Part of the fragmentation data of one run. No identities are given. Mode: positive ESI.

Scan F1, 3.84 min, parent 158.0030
158.003 / 23; 148.018 / 80; 130.008 / 88; 125.003 / 999; 120.024 / 63
106.992 / 577; 97.008 / 694; 78.998 / 240; 56.966 / 43

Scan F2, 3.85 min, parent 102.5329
88.024 / 181; 79.018 / 349; 70.013 / 72; 56.965 / 999

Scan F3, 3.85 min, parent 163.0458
163.046 / 494; 140.030 / 999; 139.982 / 490; 138.034 / 69; 122.019 / 61
116.966 / 269; 105.034 / 29; 98.956 / 46; 84.960 / 71; 80.946 / 159

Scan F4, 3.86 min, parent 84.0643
60.958 / 31; 56.050 / 999

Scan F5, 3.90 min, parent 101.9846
88.024 / 209; 79.018 / 496; 70.013 / 147; 56.965 / 999

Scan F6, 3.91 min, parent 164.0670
164.070 / 25; 141.025 / 409; 140.982 / 146; 140.030 / 42; 139.029 / 24
123.040 / 158; 120.102 / 22; 118.065 / 20; 118.035 / 259; 117.966 / 35
116.966 / 32; 100.025 / 999; 82.014 / 123; 56.965 / 24

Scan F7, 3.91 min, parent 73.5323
70.878 / 174; 70.874 / 171; 57.505 / 84; 57.034 / 122; 56.050 / 999
52.430 / 74

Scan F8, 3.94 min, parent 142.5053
138.034 / 42; 131.974 / 23; 120.024 / 999; 113.964 / 91; 102.013 / 96
97.008 / 346; 78.998 / 126; 72.938 / 74; 60.987 / 43; 60.958 / 124
56.943 / 36

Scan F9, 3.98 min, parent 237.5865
235.038 / 27; 227.034 / 33; 225.017 / 23; 223.038 / 71; 209.023 / 137
207.007 / 40; 203.062 / 32; 200.023 / 446; 195.008 / 30; 194.056 / 26
191.012 / 66; 190.002 / 48; 189.047 / 25; 182.012 / 370; 175.018 / 22
171.992 / 147; 153.981 / 41; 135.008 / 24; 115.028 / 26; 106.024 / 61
103.007 / 23; 98.024 / 24; 97.992 / 24; 97.018 / 23; 56.965 / 999

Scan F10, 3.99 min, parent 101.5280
88.024 / 171; 79.018 / 500; 70.013 / 162; 56.965 / 999

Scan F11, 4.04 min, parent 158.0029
158.003 / 32; 148.018 / 113; 130.008 / 88; 125.003 / 999; 120.023 / 61
112.112 / 27; 106.992 / 618; 97.008 / 730; 78.998 / 259; 56.965 / 62

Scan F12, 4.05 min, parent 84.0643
56.050 / 999

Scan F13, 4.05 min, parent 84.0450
84.045 / 999; 60.958 / 7; 56.050 / 191

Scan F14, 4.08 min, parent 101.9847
88.024 / 243; 79.018 / 551; 70.013 / 142; 56.965 / 999

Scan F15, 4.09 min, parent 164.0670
141.051 / 23; 141.025 / 347; 140.983 / 88; 140.030 / 40; 139.982 / 25
136.076 / 23; 123.041 / 160; 118.035 / 257; 116.966 / 22; 102.092 / 29
100.025 / 999; 84.960 / 22; 82.014 / 197; 56.966 / 23

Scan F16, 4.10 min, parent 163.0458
163.046 / 453; 145.065 / 28; 140.030 / 999; 139.982 / 383; 138.034 / 88
122.019 / 48; 116.966 / 222; 98.956 / 37; 84.960 / 66; 80.946 / 108

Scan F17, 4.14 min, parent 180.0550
174.985 / 188; 156.974 / 27; 139.018 / 31; 116.002 / 123; 97.992 / 259
56.965 / 999; 54.035 / 56

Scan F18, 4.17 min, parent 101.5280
88.023 / 175; 79.018 / 526; 70.013 / 171; 56.965 / 999

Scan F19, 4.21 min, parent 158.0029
158.003 / 31; 148.018 / 109; 130.008 / 114; 125.003 / 999; 120.024 / 70
113.060 / 31; 112.112 / 33; 106.992 / 562; 97.008 / 725; 78.998 / 219
56.966 / 60

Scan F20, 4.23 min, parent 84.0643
73.041 / 40; 56.050 / 999

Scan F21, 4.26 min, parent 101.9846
88.024 / 221; 79.018 / 500; 70.013 / 150; 56.965 / 999

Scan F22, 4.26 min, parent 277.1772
277.177 / 999; 253.088 / 24; 235.169 / 190; 230.956 / 230; 212.947 / 187
208.095 / 31; 179.107 / 42; 102.971 / 35; 97.094 / 21; 86.019 / 21
85.062 / 24; 84.960 / 429; 57.071 / 130; 56.965 / 87; 52.951 / 22

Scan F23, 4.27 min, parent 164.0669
141.025 / 356; 140.982 / 90; 140.030 / 69; 139.982 / 23; 123.040 / 160
120.102 / 29; 118.035 / 230; 117.966 / 23; 102.091 / 23; 100.025 / 999
82.014 / 123; 81.945 / 21; 56.965 / 38

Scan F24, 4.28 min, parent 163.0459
163.046 / 510; 145.065 / 28; 140.030 / 999; 139.982 / 369; 138.034 / 74
122.019 / 63; 116.966 / 226; 105.034 / 66; 98.956 / 30; 84.960 / 70
80.946 / 112

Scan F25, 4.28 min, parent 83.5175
74.947 / 154; 61.424 / 144; 56.050 / 999

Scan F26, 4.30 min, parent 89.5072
72.081 / 999; 72.045 / 119; 61.029 / 316

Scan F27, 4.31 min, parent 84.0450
84.045 / 999; 73.043 / 6; 56.050 / 200

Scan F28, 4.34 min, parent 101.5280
88.024 / 166; 79.018 / 496; 70.013 / 157; 56.965 / 999

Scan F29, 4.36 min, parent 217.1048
217.104 / 999; 197.837 / 21; 193.947 / 48; 161.958 / 29; 84.960 / 39
72.937 / 18; 70.073 / 20; 67.989 / 20; 56.966 / 134; 55.985 / 18
52.018 / 20

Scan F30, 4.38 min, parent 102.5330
88.023 / 232; 79.018 / 442; 70.013 / 96; 56.965 / 999

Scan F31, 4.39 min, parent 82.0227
79.018 / 38; 78.597 / 20; 76.516 / 100; 72.122 / 26; 67.510 / 199
58.505 / 80; 56.965 / 999

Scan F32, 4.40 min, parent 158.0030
148.018 / 127; 130.008 / 115; 125.003 / 999; 120.024 / 76; 112.112 / 38
112.076 / 20; 106.992 / 565; 97.008 / 681; 78.998 / 254; 56.965 / 58

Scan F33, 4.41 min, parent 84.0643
69.069 / 31; 62.008 / 35; 56.050 / 999

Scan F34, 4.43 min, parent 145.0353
145.035 / 113; 122.019 / 999; 121.966 / 34; 104.009 / 36; 97.008 / 107
84.960 / 21; 78.998 / 74; 60.987 / 52

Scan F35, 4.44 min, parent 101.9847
88.024 / 234; 79.018 / 494; 70.013 / 127; 56.966 / 999

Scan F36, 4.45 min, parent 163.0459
163.046 / 511; 145.064 / 24; 140.030 / 999; 139.982 / 275; 138.034 / 60
122.019 / 71; 116.966 / 149; 105.034 / 534; 98.956 / 28; 95.049 / 38
84.960 / 51; 80.946 / 88

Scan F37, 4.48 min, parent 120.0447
120.045 / 95; 102.092 / 999; 96.996 / 77; 92.050 / 103

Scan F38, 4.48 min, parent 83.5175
56.050 / 999; 51.790 / 184

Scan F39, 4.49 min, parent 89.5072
72.081 / 999; 72.045 / 121; 61.029 / 279

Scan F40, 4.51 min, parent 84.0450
84.045 / 999; 56.050 / 199

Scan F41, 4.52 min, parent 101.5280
88.024 / 171; 79.018 / 520; 70.013 / 153; 56.965 / 999

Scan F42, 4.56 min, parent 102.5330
88.024 / 212; 79.018 / 482; 70.013 / 84; 56.966 / 999

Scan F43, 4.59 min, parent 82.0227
79.018 / 75; 62.955 / 21; 57.028 / 20; 56.965 / 999

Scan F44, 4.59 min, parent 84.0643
72.052 / 32; 56.050 / 999

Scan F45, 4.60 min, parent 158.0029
148.018 / 116; 130.008 / 109; 125.003 / 999; 120.023 / 92; 112.112 / 46
106.992 / 601; 102.092 / 22; 97.008 / 670; 78.998 / 248; 74.024 / 22
56.965 / 62

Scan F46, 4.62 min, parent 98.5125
56.966 / 999

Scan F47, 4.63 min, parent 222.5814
220.050 / 40; 206.034 / 42; 202.039 / 312; 200.023 / 61; 199.997 / 713
194.991 / 137; 188.023 / 277; 184.028 / 163; 182.012 / 61; 181.986 / 86
181.028 / 42; 176.981 / 999; 174.985 / 51; 171.992 / 65; 170.012 / 97
163.018 / 103; 158.970 / 57; 158.012 / 48; 140.002 / 58; 125.986 / 64
121.017 / 109; 107.976 / 49; 103.007 / 249; 100.023 / 46; 97.992 / 52
84.997 / 69; 56.965 / 491; 54.035 / 190

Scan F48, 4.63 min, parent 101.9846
88.024 / 262; 79.018 / 472; 70.013 / 116; 61.008 / 21; 56.966 / 999

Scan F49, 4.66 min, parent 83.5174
80.280 / 521; 70.501 / 417; 60.603 / 435; 58.730 / 398; 57.556 / 479
56.050 / 999

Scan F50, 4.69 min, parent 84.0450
84.045 / 999; 66.097 / 6; 56.050 / 240

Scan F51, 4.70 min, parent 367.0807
367.080 / 428; 343.880 / 32; 285.875 / 28; 281.045 / 23; 263.033 / 109
259.894 / 26; 253.049 / 61; 251.034 / 26; 242.033 / 27; 235.038 / 60
228.018 / 144; 214.029 / 23; 210.007 / 121; 209.023 / 223; 202.039 / 163
199.987 / 24; 191.013 / 203; 188.023 / 73; 184.028 / 26; 158.012 / 26
143.996 / 24; 140.002 / 61; 125.986 / 45; 121.017 / 68; 103.007 / 100
102.970 / 141; 84.960 / 999; 56.966 / 224

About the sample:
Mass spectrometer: Q Exactive Plus
State: MO
Extract: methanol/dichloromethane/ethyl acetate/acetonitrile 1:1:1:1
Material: backyard soil
Method: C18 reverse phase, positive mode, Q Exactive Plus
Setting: city: Blue Springs
Title: Universtiy of Oklahoma USA soils 2019
Keywords: soil, citizen science
Accession: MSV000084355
